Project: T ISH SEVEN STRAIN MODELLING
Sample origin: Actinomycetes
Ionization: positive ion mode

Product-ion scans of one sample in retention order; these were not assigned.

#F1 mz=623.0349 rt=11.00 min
623.033 / 100; 540.011 / 93; 455.976 / 38; 393.966 / 29; 475.997 / 27; 477.998 / 27; 558.006 / 19; 415.963 / 19; 413.979 / 17; 352.940 / 16

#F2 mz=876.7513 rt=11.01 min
311.294 / 100; 312.297 / 23; 283.262 / 2

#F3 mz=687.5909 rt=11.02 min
687.587 / 100; 685.427 / 6; 456.000 / 6; 381.805 / 5; 297.282 / 5; 112.081 / 4; 297.241 / 4; 327.298 / 4; 685.476 / 4; 684.608 / 4

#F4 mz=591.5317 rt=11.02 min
591.532 / 100; 327.352 / 13; 177.013 / 9; 217.045 / 9; 187.045 / 9; 207.993 / 8; 387.993 / 8; 190.081 / 8; 242.943 / 7; 588.553 / 7

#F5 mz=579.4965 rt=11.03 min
579.495 / 100; 282.285 / 20; 539.341 / 10; 445.178 / 7; 163.095 / 6; 264.274 / 6; 295.153 / 6; 278.282 / 6; 343.205 / 6; 409.248 / 6

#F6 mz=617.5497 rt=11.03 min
617.546 / 100; 615.578 / 15; 571.526 / 8; 222.972 / 8; 289.945 / 7; 274.988 / 7; 615.433 / 7; 341.316 / 7; 331.951 / 7; 347.171 / 6

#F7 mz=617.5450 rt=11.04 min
617.549 / 100; 615.573 / 15; 615.441 / 11; 540.015 / 10; 289.949 / 8; 181.061 / 8; 479.330 / 7; 157.972 / 7; 379.969 / 7; 231.094 / 7

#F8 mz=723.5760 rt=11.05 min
723.580 / 100; 721.595 / 22; 685.456 / 6; 221.116 / 5; 591.542 / 4; 259.106 / 4; 243.057 / 4; 445.200 / 4; 721.498 / 4; 197.077 / 4

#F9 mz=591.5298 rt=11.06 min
591.533 / 100; 589.559 / 6; 149.093 / 5; 123.077 / 5; 588.572 / 5; 321.143 / 5; 231.065 / 4; 104.994 / 4; 588.515 / 4; 213.011 / 4

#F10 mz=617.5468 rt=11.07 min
617.547 / 100; 176.065 / 9; 615.442 / 8; 540.003 / 6; 615.612 / 6; 551.031 / 6; 269.937 / 5; 319.178 / 5; 477.984 / 5; 219.073 / 5

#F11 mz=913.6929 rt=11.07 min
913.684 / 100; 283.260 / 12; 284.260 / 9; 280.970 / 5; 448.127 / 4; 343.076 / 4; 178.122 / 4; 285.001 / 4; 478.189 / 4; 704.507 / 3

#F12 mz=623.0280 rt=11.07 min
540.010 / 100; 623.034 / 95; 415.969 / 39; 413.979 / 34; 455.982 / 28; 393.968 / 27; 558.013 / 25; 559.032 / 21; 558.047 / 17; 478.000 / 16
